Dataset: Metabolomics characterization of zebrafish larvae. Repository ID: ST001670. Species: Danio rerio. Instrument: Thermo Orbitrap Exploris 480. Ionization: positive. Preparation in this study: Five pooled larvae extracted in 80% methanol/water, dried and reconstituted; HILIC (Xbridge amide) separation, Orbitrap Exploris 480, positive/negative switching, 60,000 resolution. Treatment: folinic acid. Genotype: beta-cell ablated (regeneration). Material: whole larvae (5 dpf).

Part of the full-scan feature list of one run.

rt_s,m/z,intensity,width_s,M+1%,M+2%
461,198.124,9.6e4,11,-,-
461,146.092,9.2e4,10,-,-
462,275.081,2.8e5,4,-,-
462,304.162,2.7e5,5,-,-
462,229.067,2.3e5,7,-,-
462,410.221,2.3e5,5,-,-
462,315.115,2.0e5,5,18,-
462,305.134,1.6e5,5,-,-
462,377.167,1.4e5,7,-,-
462,267.023,1.2e5,7,-,-
462,654.073,9.4e4,5,-,-
463,148.074,7.6e5,6,-,-
463,153.084,7.4e5,5,-,-
463,76.076,3.7e5,5,-,-
463,242.115,3.4e5,4,-,-
463,325.093,1.9e5,5,-,-
463,439.117,1.7e5,4,-,-
463,135.060,1.6e5,5,-,-
463,293.146,1.5e5,4,-,-
463,152.081,1.2e5,9,-,-
463,86.096,1.2e5,87,-,-
463,357.082,8.8e4,3,-,-
463,169.058,7.5e5,5,7,-
463,147.069,7.1e5,5,-,-
463,147.083,6.0e5,6,-,-
463,222.029,5.4e5,9,-,-
463,198.052,4.4e5,4,-,-
463,375.224,4.0e5,5,-,-
463,399.129,3.7e5,4,-,-
463,362.133,3.2e5,4,-,-
463,147.086,2.7e5,5,-,-
463,238.045,2.7e5,4,-,-
463,341.128,2.5e5,7,-,-
463,185.032,2.2e5,7,-,-
463,288.095,2.1e5,6,-,-
463,222.077,1.7e5,3,-,-
463,89.055,1.6e5,8,-,-
463,210.072,1.6e5,5,-,-
463,153.090,1.3e5,8,-,-
463,159.113,1.2e5,34,-,-
463,254.019,1.2e5,5,-,-
463,331.093,1.0e5,4,-,-
463,226.050,9.9e4,5,-,-
463,193.155,9.8e4,3,-,-
463,332.157,8.9e4,6,-,-
463,131.047,8.6e4,6,-,-
464,385.129,4.0e5,7,-,-
464,425.045,9.4e4,9,-,-
464,120.102,8.3e4,20,-,-
465,102.091,2.0e5,21,-,-
465,276.155,2.0e5,5,-,-
465,196.073,1.4e5,9,-,-
465,361.198,9.4e4,5,-,-
465,171.113,9.2e4,7,-,-
466,213.124,4.9e5,8,-,-
466,258.145,2.7e5,6,-,-
466,256.150,2.6e5,5,-,-
466,110.057,1.7e5,6,-,-
466,204.098,1.2e5,5,-,-
466,474.206,8.7e4,4,-,-
467,361.183,5.2e5,5,14,-
467,85.076,4.0e5,3,-,-
467,377.203,2.2e5,5,14,-
467,259.085,2.0e5,9,-,-
467,267.070,1.9e5,6,-,-
467,322.187,1.7e5,6,-,-
467,418.230,1.4e5,5,-,-
467,586.320,1.2e5,4,-,-
467,327.112,1.2e5,9,-,-
467,204.086,9.6e4,7,-,-
467,338.182,9.4e4,6,-,-
467,432.122,4.7e5,5,22,-
467,389.215,3.6e5,5,20,-
467,88.039,3.5e5,6,-,-
467,87.055,3.3e5,9,-,-
467,262.051,2.6e5,16,-,-
467,163.071,1.6e5,5,-,-
467,185.114,1.6e5,6,-,-
467,202.065,1.1e5,6,-,-
467,184.059,8.1e4,5,-,-
468,114.066,6.2e5,14,-,-
468,139.068,5.8e5,8,-,-
468,124.087,2.9e5,5,-,-
468,376.129,1.2e5,5,-,-
468,371.113,1.2e5,7,-,-
468,384.150,9.8e4,7,-,-
469,333.177,3.6e5,5,18,-
469,441.155,3.0e5,5,23,-
469,173.092,2.6e5,8,-,-
469,260.102,2.1e5,6,-,-
469,277.109,2.1e5,6,-,-
469,285.176,1.4e5,6,-,-
469,391.194,1.2e5,5,-,-
469,298.097,9.8e4,6,-,-
469,242.135,6.3e5,5,-,-
469,168.077,3.9e5,13,9,-
469,227.114,1.5e5,5,-,-
469,241.131,1.4e5,5,-,-
469,250.074,8.2e4,5,-,-
470,386.113,3.2e5,5,16,-
470,103.087,1.1e5,5,-,-
470,159.088,9.7e4,6,-,-
471,192.123,3.3e5,23,9,-
471,282.156,1.9e5,7,11,-
471,190.082,1.6e5,4,-,-
471,264.119,6.3e5,6,9,-
471,198.087,4.9e5,23,-,-
471,363.188,2.9e5,6,16,-
471,74.096,1.7e5,56,-,-
472,88.076,6.7e5,12,4,-
473,223.054,9.3e4,15,-,-
473,253.130,2.3e5,17,-,-
473,247.094,1.9e5,15,-,-
473,152.057,1.6e5,39,-,-
473,101.017,1.1e5,17,-,-
473,248.113,1.0e5,6,-,-
473,246.206,9.4e4,19,-,-
473,475.177,9.0e4,4,-,-
473,174.087,9.0e4,16,-,-
474,266.124,5.7e5,6,13,-
474,360.150,5.1e5,6,15,-
474,343.124,3.3e5,6,9,-
474,381.080,1.6e5,6,-,-
474,286.140,1.6e5,6,13,-
474,369.061,9.5e4,23,-,-
475,365.106,3.6e5,6,13,-
475,325.114,1.6e5,4,-,-
475,460.240,1.2e5,6,-,-
475,244.140,1.1e5,6,-,-
475,122.081,9.3e4,19,-,-
475,85.028,9.1e4,5,-,-
475,302.135,8.7e4,6,-,-
476,310.176,2.6e5,9,17,-
476,216.134,1.0e5,6,-,-
476,252.109,1.7e5,17,-,-
476,393.250,1.4e5,6,-,-
476,303.031,1.3e5,7,-,-
476,373.208,1.3e5,5,-,-
477,359.193,6.3e5,6,16,-
477,213.098,1.0e5,6,-,-
477,361.183,1.0e5,6,-,-
478,304.162,7.4e5,5,13,-
478,339.176,6.8e5,5,13,3
478,124.087,6.1e5,3,-,-
478,320.184,5.2e5,5,-,-
478,170.092,4.6e5,11,-,-
478,367.066,2.6e5,24,-,-
478,408.232,2.1e5,6,-,-
478,294.181,2.1e5,6,25,-
478,364.703,2.0e5,7,51,-
478,338.145,1.7e5,13,13,-
478,280.128,1.4e5,6,-,-
478,319.180,9.4e4,5,-,-
478,270.100,8.9e4,6,-,-
478,351.176,1.5e5,6,19,-
478,371.187,1.5e5,5,-,-
478,387.199,1.5e5,5,-,-
478,377.146,1.2e5,6,-,-
478,112.051,1.1e5,22,-,-
478,391.194,9.2e4,6,-,-
478,393.120,8.3e4,6,-,-
479,111.055,6.1e5,10,6,-
479,108.056,3.0e5,8,-,-
479,157.074,2.4e5,26,-,-
479,280.139,2.3e5,7,14,-
480,81.045,5.3e5,3,-,-
480,290.184,5.1e5,6,-,-
480,340.198,2.7e5,6,14,-
480,156.069,1.6e5,8,-,-
480,274.013,1.5e5,69,-,-
480,156.083,1.4e5,23,-,-
480,158.081,9.5e4,27,-,-
480,289.180,9.2e4,6,-,-
481,114.066,5.8e5,6,-,-
481,103.087,1.3e5,3,-,-
482,272.018,3.6e5,71,-,-
482,165.088,1.5e5,25,-,-
482,305.229,1.5e5,4,-,-
482,243.074,8.8e4,8,-,-
482,359.168,8.6e4,5,-,-
482,338.182,8.4e4,5,-,-
482,284.122,1.2e5,8,-,-
482,239.070,1.0e5,22,-,-
482,104.102,8.4e4,3,-,-
483,81.045,5.2e5,9,-,-
485,268.104,2.3e5,26,-,-
485,295.150,1.2e5,6,-,-
485,229.058,9.4e4,6,-,-
485,156.069,1.3e5,20,-,-
486,104.102,1.8e5,9,-,-
486,306.159,8.4e4,6,-,-
487,241.130,4.7e5,6,9,-
487,385.726,1.8e5,8,40,-
487,230.158,1.6e5,6,-,-
487,309.166,1.2e5,6,-,-
487,261.200,1.1e5,16,-,-
488,104.111,2.6e5,7,-,-
488,104.103,2.4e5,7,-,-
489,276.192,1.5e5,6,14,-
489,289.162,1.3e5,6,-,-
489,540.263,1.2e5,6,-,-
490,261.156,1.7e5,6,-,-
490,105.104,1.3e5,10,-,-
491,522.203,1.2e5,6,18,-
492,148.133,2.1e5,13,-,-
492,290.183,9.8e4,7,-,-
492,205.118,8.2e4,6,-,-
492,246.108,7.7e5,7,-,-
492,116.107,6.3e5,6,7,-
492,81.045,6.0e5,17,-,-
492,104.112,2.4e5,7,-,-
492,249.107,1.9e5,7,-,-
492,237.090,1.7e5,7,15,-
492,245.105,1.4e5,7,-,-
492,104.113,1.1e5,7,-,-
492,268.090,8.3e4,7,-,-
492,310.177,8.1e4,6,-,-
492,320.021,7.9e4,7,-,-
493,269.093,3.9e5,8,-,-
494,239.150,4.8e5,8,11,-
494,198.113,1.6e5,7,-,-
494,278.994,1.6e5,8,-,-
494,156.070,1.1e5,13,-,-
494,135.088,9.9e4,6,-,-
494,280.990,8.3e4,7,-,-
494,222.102,4.5e5,8,-,-
494,261.031,1.8e5,7,-,-
494,248.160,1.5e5,6,-,-
494,276.167,1.4e5,6,-,-
494,199.123,1.2e5,6,-,-
494,484.277,1.1e5,6,27,-
494,182.110,1.1e5,6,-,-
494,182.097,9.6e4,5,-,-
494,238.076,8.7e4,7,-,-
494,532.188,7.9e4,6,-,-
495,242.642,2.8e5,6,26,-
495,368.064,1.0e5,8,-,-
496,104.103,1.2e5,5,-,-
496,110.071,5.5e5,7,-,-
496,267.039,8.3e4,14,-,-
497,290.209,1.1e5,6,-,-
497,175.119,9.7e4,32,-,-
499,279.157,1.1e5,12,12,-
500,262.151,7.9e5,5,10,-
500,178.059,2.3e5,61,-,-
500,428.262,2.2e5,6,19,-
500,90.091,1.9e5,23,-,-
500,214.634,7.9e4,7,-,-
501,708.337,1.1e5,5,-,-
501,401.106,1.1e5,7,15,-
501,114.066,5.8e5,20,-,-
501,234.145,2.2e5,7,10,-
504,129.102,1.1e5,7,-,-
504,275.172,1.3e5,5,10,-
505,81.045,3.9e5,11,-,-
505,177.135,1.8e5,19,9,-
506,246.181,2.3e5,12,13,-
507,215.125,9.1e4,18,-,-
508,134.117,8.6e4,15,-,-
509,176.164,1.1e5,10,-,-
510,114.066,5.3e5,6,-,-
510,276.167,4.8e5,7,10,-
511,142.948,8.6e4,41,-,-
513,114.066,5.5e5,4,-,-
515,246.156,3.5e5,7,11,-
515,242.208,3.0e5,10,-,-
516,81.045,3.7e5,4,-,-
517,164.128,3.9e5,8,8,-
517,248.160,2.9e5,7,13,-
517,262.151,2.3e5,6,11,-
518,87.092,2.4e5,10,-,-
518,99.075,8.3e4,10,-,-
519,232.140,2.6e5,6,7,-
519,272.172,7.9e4,18,-,-
520,104.992,1.6e5,49,-,-
521,289.162,1.8e5,6,9,-
521,77.091,9.4e4,5,-,-
522,218.150,1.4e5,7,12,-
522,275.172,1.2e5,7,-,-
523,81.045,3.7e5,4,-,-
523,161.114,1.9e5,10,-,-
524,121.109,7.4e5,10,-,-
524,137.125,2.4e5,10,-,-
524,138.135,2.0e5,10,-,-
524,77.091,1.2e5,9,-,-
524,120.105,8.6e4,10,-,-
525,244.166,2.2e5,18,17,-
525,234.145,1.4e5,7,11,-
527,139.135,1.6e5,9,-,-
528,114.066,6.4e5,10,-,-
528,101.071,3.0e5,32,-,-
528,103.087,2.7e5,25,-,-
528,87.092,2.6e5,23,-,-
528,119.081,1.1e5,30,-,-
528,261.156,1.0e5,7,-,-
528,117.102,5.9e5,10,5,-
528,100.076,2.7e5,12,6,-
528,74.060,2.2e5,25,-,-
528,128.118,1.1e5,32,-,-
532,160.108,1.2e5,8,-,-
535,118.086,5.4e5,8,-,-
535,200.197,2.8e5,28,-,-
535,110.071,2.0e5,24,-,-
535,130.097,1.5e5,30,-,-
535,72.081,1.4e5,29,-,-
535,106.086,1.4e5,9,-,-
535,194.118,1.0e5,47,-,-
536,197.103,1.7e5,28,-,-
537,100.063,1.5e5,11,-,-
537,140.082,8.7e4,10,-,-
539,89.107,8.6e4,16,-,-
540,246.156,4.2e5,5,9,-
540,218.150,2.3e5,6,9,-
540,192.123,1.3e5,13,-,-
540,158.922,1.0e5,5,-,-
541,196.878,1.2e5,7,-,-
541,202.969,9.6e4,6,-,-
542,160.901,6.5e5,5,-,-
542,156.042,5.3e5,4,5,8
542,78.956,9.6e4,5,-,-
543,120.966,2.7e5,10,-,-
543,300.946,1.7e5,4,-,-
543,162.899,8.7e4,4,-,-
543,194.033,1.9e5,9,-,-
543,176.894,1.3e5,11,-,-
543,294.930,1.2e5,10,-,-
543,250.808,1.1e5,6,-,-
544,278.952,3.0e5,8,-,-
544,348.785,1.0e5,6,-,-
544,454.833,9.7e4,5,-,-
545,114.066,6.7e5,58,-,-
545,231.989,3.2e5,8,-,-
545,408.806,3.0e5,7,-,-
545,180.872,2.1e5,9,-,-
545,330.819,1.5e5,5,-,-
545,586.813,1.3e5,11,-,-
545,694.812,9.3e4,5,-,-
545,392.906,9.1e4,6,-,-
545,814.723,8.3e4,13,-,-
545,751.724,8.3e4,5,-,-
546,123.920,7.9e5,6,-,-
546,322.874,7.1e5,11,-,-
546,334.873,7.0e5,7,-,-
546,136.934,6.3e5,11,-,-
546,276.868,5.8e5,8,-,-
546,486.838,5.5e5,5,-,-
546,278.943,5.0e5,8,-,-
546,96.928,4.9e5,6,-,-
546,332.873,4.4e5,11,-,-
546,472.804,4.3e5,5,-,-
546,358.814,3.9e5,18,-,-
546,310.829,3.5e5,7,-,-
546,400.882,3.4e5,9,-,-
546,214.850,3.3e5,6,-,-
546,376.920,3.2e5,5,-,-
546,498.859,3.2e5,6,-,-
546,864.712,3.1e5,6,-,-
546,848.701,2.9e5,6,-,-
546,584.815,2.8e5,7,-,-
546,432.853,2.6e5,12,-,-
546,737.763,2.6e5,3,-,-
546,278.866,2.5e5,7,-,-
546,689.773,2.3e5,6,-,-
546,596.836,2.3e5,15,-,-
546,456.791,2.3e5,7,-,-
546,388.861,2.1e5,7,-,-
546,234.942,2.1e5,3,-,-
546,752.720,2.1e5,6,-,-
546,572.877,2.0e5,6,-,-
546,850.699,2.0e5,6,-,-
546,474.899,1.6e5,11,-,-
546,336.871,1.6e5,14,-,-
546,702.736,1.5e5,11,-,-
546,532.825,1.5e5,15,-,-
546,856.704,1.5e5,8,-,-
546,506.783,1.4e5,15,-,-
546,670.852,1.4e5,5,-,-
546,446.762,1.2e5,20,-,-
546,274.852,1.1e5,8,-,-
546,402.880,1.0e5,16,-,-
546,780.735,9.0e4,8,-,-
546,235.913,8.7e4,7,-,-
546,458.789,8.4e4,19,-,-
546,288.889,8.2e4,5,-,-
547,500.817,8.0e5,11,-,-
547,568.783,4.3e5,6,-,-
547,404.838,2.9e5,9,-,-
547,96.925,2.5e5,9,-,-
547,224.898,2.2e5,12,-,-
547,792.784,1.8e5,3,-,-
547,570.781,1.7e5,11,-,-
547,111.915,1.6e5,11,-,-
547,894.723,1.6e5,5,-,-
547,662.792,1.4e5,9,-,-
547,554.767,1.3e5,7,-,-
547,584.779,1.3e5,10,-,-
547,282.980,1.0e5,5,-,-
547,376.826,9.7e4,4,-,-
547,306.861,6.3e5,11,-,-
547,402.840,6.0e5,11,-,-
